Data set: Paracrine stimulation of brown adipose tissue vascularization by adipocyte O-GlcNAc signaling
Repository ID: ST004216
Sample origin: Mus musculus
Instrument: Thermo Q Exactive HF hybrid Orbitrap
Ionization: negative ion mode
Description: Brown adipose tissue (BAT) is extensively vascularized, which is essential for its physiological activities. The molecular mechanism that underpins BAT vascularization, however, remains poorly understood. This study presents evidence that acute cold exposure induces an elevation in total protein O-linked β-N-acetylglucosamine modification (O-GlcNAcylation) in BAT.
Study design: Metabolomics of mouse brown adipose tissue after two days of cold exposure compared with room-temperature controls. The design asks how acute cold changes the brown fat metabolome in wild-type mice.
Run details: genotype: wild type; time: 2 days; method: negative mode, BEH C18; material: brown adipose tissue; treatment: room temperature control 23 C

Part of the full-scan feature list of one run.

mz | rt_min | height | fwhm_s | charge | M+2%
437.1977 | 9.40 | 1.3e4 | 3 | - | -
325.1753 | 9.41 | 1.0e5 | 5 | - | -
283.2276 | 9.41 | 6.7e4 | 4 | 1 | -
324.7867 | 9.41 | 6.0e4 | 5 | 2 | -
378.2318 | 9.41 | 5.3e4 | 2 | - | -
367.2460 | 9.41 | 5.0e4 | 2 | - | -
422.2910 | 9.41 | 4.5e4 | 2 | 1 | -
325.5851 | 9.41 | 2.0e4 | 7 | - | -
341.2696 | 9.41 | 1.9e4 | 5 | - | -
324.2546 | 9.41 | 1.7e4 | 3 | - | -
643.2900 | 9.42 | 2.9e5 | 3 | 1 | -
366.2650 | 9.42 | 1.2e5 | 2 | - | -
434.2367 | 9.42 | 1.1e5 | 3 | - | -
335.2359 | 9.42 | 3.2e4 | 2 | - | -
155.0753 | 9.43 | 1.3e5 | 3 | - | -
945.4852 | 9.43 | 9.0e4 | 2 | 1 | -
410.2370 | 9.43 | 7.8e4 | 2 | - | -
755.2670 | 9.43 | 7.6e4 | 3 | 1 | -
618.2478 | 9.43 | 7.2e4 | 3 | - | -
241.0118 | 9.43 | 6.1e4 | 2 | - | -
298.2465 | 9.43 | 5.7e4 | 4 | - | -
452.2776 | 9.43 | 5.4e4 | 3 | - | -
580.2879 | 9.43 | 4.9e4 | 2 | - | -
341.1789 | 9.43 | 3.2e4 | 4 | - | -
393.1953 | 9.43 | 2.7e4 | 2 | - | -
677.2509 | 9.43 | 2.2e4 | 3 | - | -
823.2531 | 9.43 | 1.4e4 | 3 | - | -
231.9315 | 9.43 | 1.2e4 | 24 | - | -
409.2358 | 9.44 | 5.0e4 | 2 | - | -
654.3053 | 9.44 | 3.4e4 | 4 | - | -
155.0774 | 9.44 | 3.3e4 | 2 | - | -
315.0486 | 9.44 | 3.3e4 | 2 | - | -
681.2999 | 9.44 | 2.9e4 | 2 | - | -
191.0197 | 9.44 | 1.4e4 | 3 | - | -
339.2904 | 9.44 | 1.4e4 | 4 | - | -
424.2469 | 9.45 | 2.9e5 | 3 | 1 | -
152.9959 | 9.45 | 8.9e4 | 5 | - | -
483.2515 | 9.45 | 6.4e4 | 2 | 1 | -
652.3264 | 9.45 | 6.0e4 | 2 | 1 | -
590.2508 | 9.45 | 5.9e4 | 3 | - | -
148.8244 | 9.45 | 5.0e4 | 3 | - | -
469.2574 | 9.45 | 3.5e4 | 2 | - | -
384.2758 | 9.45 | 2.2e4 | 4 | - | -
731.2702 | 9.45 | 1.3e4 | 2 | - | -
582.2841 | 9.46 | 1.1e5 | 3 | 1 | -
663.2776 | 9.46 | 7.3e4 | 3 | - | -
578.2889 | 9.46 | 6.2e4 | 3 | - | -
558.2837 | 9.46 | 4.9e4 | 3 | 1 | -
645.3057 | 9.46 | 4.7e4 | 3 | - | -
628.3280 | 9.46 | 2.9e4 | 2 | - | -
302.9848 | 9.46 | 2.8e4 | 4 | - | -
208.2478 | 9.46 | 1.8e4 | 4 | - | -
612.3171 | 9.47 | 1.6e5 | 3 | 1 | -
566.2506 | 9.47 | 1.5e5 | 3 | 1 | -
459.2516 | 9.47 | 7.3e4 | 4 | 1 | -
634.2381 | 9.47 | 3.8e4 | 4 | - | -
124.5676 | 9.47 | 3.8e4 | 3 | - | -
264.1602 | 9.47 | 2.8e4 | 9 | - | -
518.2497 | 9.47 | 2.3e4 | 3 | - | -
502.2935 | 9.47 | 1.7e4 | 4 | - | -
698.2929 | 9.47 | 1.4e4 | 3 | - | -
311.2591 | 9.49 | 2.1e5 | 3 | 1 | -
542.2490 | 9.49 | 1.1e5 | 3 | 1 | -
552.2723 | 9.49 | 7.8e4 | 3 | - | -
630.3039 | 9.49 | 4.1e4 | 4 | 1 | -
610.2387 | 9.49 | 3.5e4 | 3 | - | -
604.3253 | 9.49 | 2.7e4 | 3 | - | -
126.8202 | 9.50 | 1.9e5 | 3 | - | -
336.2544 | 9.50 | 9.6e4 | 3 | - | -
643.2489 | 9.50 | 7.7e4 | 3 | 1 | -
127.0711 | 9.50 | 5.0e4 | 3 | - | -
126.8217 | 9.50 | 4.9e4 | 3 | - | -
550.3139 | 9.50 | 3.4e4 | 3 | - | -
506.4992 | 9.50 | 3.2e4 | 3 | - | -
582.3044 | 9.50 | 2.4e4 | 3 | - | -
565.2315 | 9.50 | 2.2e4 | 3 | - | -
711.2379 | 9.50 | 2.0e4 | 3 | - | -
508.0534 | 9.50 | 1.7e4 | 3 | - | -
407.2833 | 9.50 | 1.5e4 | 7 | - | -
99.0080 | 9.50 | 1.5e4 | 10 | - | -
548.2981 | 9.50 | 1.2e4 | 4 | - | -
686.3334 | 9.51 | 2.2e5 | 3 | 1 | -
287.2014 | 9.51 | 1.3e5 | 3 | - | -
531.3464 | 9.51 | 9.5e4 | 3 | - | -
299.2015 | 9.51 | 6.3e4 | 3 | 1 | -
343.1891 | 9.51 | 5.7e4 | 3 | - | -
380.2806 | 9.51 | 4.5e4 | 3 | - | -
528.2722 | 9.51 | 3.8e4 | 3 | - | -
896.5662 | 9.51 | 3.3e4 | 7 | 1 | -
826.5627 | 9.51 | 3.2e4 | 28 | - | -
530.2876 | 9.51 | 2.2e4 | 3 | - | -
662.3317 | 9.52 | 1.3e5 | 3 | 1 | -
345.2434 | 9.52 | 1.2e5 | 3 | - | -
325.2747 | 9.52 | 6.1e4 | 6 | 1 | -
146.9661 | 9.52 | 5.5e4 | 7 | - | -
566.2892 | 9.52 | 4.2e4 | 3 | - | -
870.5512 | 9.52 | 3.9e4 | 6 | 1 | 18
379.1560 | 9.52 | 3.1e4 | 7 | - | -
670.3368 | 9.52 | 2.7e4 | 3 | - | -
263.2015 | 9.52 | 2.7e4 | 3 | - | -
462.2624 | 9.52 | 2.1e4 | 3 | - | -
119.9470 | 9.52 | 1.4e4 | 3 | - | -
808.5134 | 9.52 | 1.4e4 | 11 | - | -
938.5368 | 9.52 | 1.4e4 | 6 | - | -
571.2890 | 9.53 | 3.0e5 | 3 | 1 | -
339.2149 | 9.53 | 2.2e5 | 3 | 1 | -
638.3321 | 9.53 | 1.6e5 | 3 | 1 | -
129.9759 | 9.53 | 5.4e4 | 6 | - | -
248.9603 | 9.53 | 5.2e4 | 5 | - | -
239.0595 | 9.53 | 5.0e4 | 3 | - | -
504.2726 | 9.53 | 4.4e4 | 3 | - | -
404.2475 | 9.53 | 4.3e4 | 3 | - | -
180.9731 | 9.53 | 4.1e4 | 6 | - | -
102.9568 | 9.53 | 3.2e4 | 5 | - | -
316.9479 | 9.53 | 2.7e4 | 5 | - | -
223.0282 | 9.53 | 2.3e4 | 3 | - | -
220.9654 | 9.53 | 1.8e4 | 5 | - | -
288.9528 | 9.53 | 1.7e4 | 5 | - | -
277.1225 | 9.53 | 1.6e4 | 5 | - | -
104.9539 | 9.53 | 1.5e4 | 5 | - | -
174.0020 | 9.53 | 1.3e4 | 4 | - | -
345.2104 | 9.54 | 1.4e5 | 3 | 1 | -
546.2828 | 9.54 | 5.9e4 | 3 | 1 | -
157.0119 | 9.54 | 3.1e4 | 5 | - | -
395.2440 | 9.54 | 2.7e4 | 3 | - | -
481.2356 | 9.54 | 2.6e4 | 5 | - | -
319.1890 | 9.55 | 2.8e5 | 3 | - | -
645.3056 | 9.55 | 2.5e5 | 3 | 1 | -
606.3023 | 9.55 | 2.1e5 | 3 | 1 | -
313.2747 | 9.55 | 1.4e5 | 3 | - | -
674.2922 | 9.55 | 7.6e4 | 3 | 1 | -
478.2935 | 9.55 | 6.3e4 | 4 | - | -
313.2495 | 9.55 | 5.5e4 | 3 | - | -
528.2854 | 9.55 | 3.8e4 | 3 | - | -
134.5809 | 9.55 | 3.6e4 | 3 | - | -
457.2356 | 9.55 | 2.2e4 | 3 | - | -
496.2668 | 9.55 | 2.1e4 | 3 | - | -
555.3053 | 9.55 | 1.9e4 | 3 | - | -
594.2836 | 9.55 | 1.3e4 | 3 | - | -
379.2696 | 9.55 | 1.3e4 | 22 | - | -
160.0980 | 9.55 | 1.3e4 | 8 | - | -
269.1309 | 9.55 | 1.3e4 | 11 | - | -
321.2435 | 9.56 | 1.7e5 | 3 | 1 | -
253.2172 | 9.56 | 7.4e4 | 5 | - | -
533.2880 | 9.56 | 5.8e4 | 3 | - | -
495.2725 | 9.56 | 4.9e4 | 3 | - | -
886.5565 | 9.56 | 3.1e4 | 28 | - | -
297.2070 | 9.56 | 2.2e4 | 3 | - | -
518.2493 | 9.57 | 2.5e5 | 3 | 1 | -
350.2699 | 9.57 | 1.6e5 | 3 | - | -
112.5675 | 9.57 | 8.6e4 | 3 | - | -
586.2378 | 9.57 | 6.8e4 | 3 | - | -
433.2359 | 9.57 | 5.5e4 | 3 | - | -
369.2434 | 9.57 | 3.6e4 | 3 | - | -
626.3112 | 9.57 | 1.4e4 | 4 | - | -
384.2578 | 9.57 | 1.4e4 | 3 | - | -
407.1873 | 9.58 | 2.0e5 | 5 | 1 | 4
694.2998 | 9.58 | 8.5e4 | 3 | 1 | -
424.1776 | 9.58 | 3.7e4 | 5 | - | -
475.1749 | 9.58 | 3.6e4 | 6 | - | -
410.2912 | 9.58 | 2.4e4 | 4 | - | -
354.2187 | 9.58 | 1.3e4 | 11 | - | -
84.8014 | 9.59 | 1.3e5 | 4 | - | -
557.2892 | 9.59 | 1.0e5 | 2 | - | -
885.5531 | 9.59 | 5.6e4 | 31 | - | -
593.2693 | 9.59 | 5.0e4 | 4 | - | -
183.0100 | 9.59 | 4.7e4 | 4 | - | -
84.8023 | 9.59 | 4.1e4 | 4 | - | -
76.2611 | 9.59 | 3.1e4 | 2 | - | -
596.3002 | 9.59 | 2.9e4 | 2 | - | -
85.0523 | 9.59 | 2.7e4 | 4 | - | -
412.2524 | 9.59 | 2.6e4 | 2 | - | -
864.4891 | 9.59 | 2.6e4 | 2 | - | -
769.5054 | 9.59 | 2.1e4 | 15 | - | -
141.0848 | 9.60 | 1.7e5 | 3 | - | -
131.0716 | 9.60 | 1.4e5 | 3 | - | -
342.2648 | 9.60 | 1.3e5 | 3 | 1 | -
433.2596 | 9.60 | 1.2e5 | 3 | 1 | -
858.5366 | 9.60 | 6.8e4 | 3 | 1 | -
700.3080 | 9.60 | 4.5e4 | 4 | - | -
141.0866 | 9.60 | 4.2e4 | 2 | - | -
581.3204 | 9.60 | 2.8e4 | 3 | - | -
412.3065 | 9.60 | 1.7e4 | 4 | - | -
343.9947 | 9.60 | 1.6e4 | 13 | - | -
197.1183 | 9.60 | 1.4e4 | 21 | - | -
187.0612 | 9.60 | 1.2e4 | 6 | - | -
656.3214 | 9.61 | 3.0e5 | 3 | 1 | -
504.3090 | 9.61 | 2.0e5 | 3 | 1 | -
557.3634 | 9.61 | 1.1e5 | 3 | 1 | -
125.0715 | 9.61 | 7.7e4 | 3 | - | -
303.2327 | 9.61 | 7.6e4 | 4 | - | -
554.3018 | 9.61 | 4.7e4 | 3 | - | -
340.2574 | 9.61 | 1.6e4 | 7 | - | -
214.0486 | 9.61 | 1.3e4 | 3 | - | -
327.2540 | 9.61 | 1.2e4 | 13 | - | -
828.5782 | 9.62 | 2.8e5 | 28 | 1 | -
568.2663 | 9.62 | 1.1e5 | 4 | - | -
447.2516 | 9.62 | 9.6e4 | 3 | - | -
409.3069 | 9.62 | 3.4e4 | 2 | - | -
544.2648 | 9.63 | 1.8e5 | 2 | 1 | -
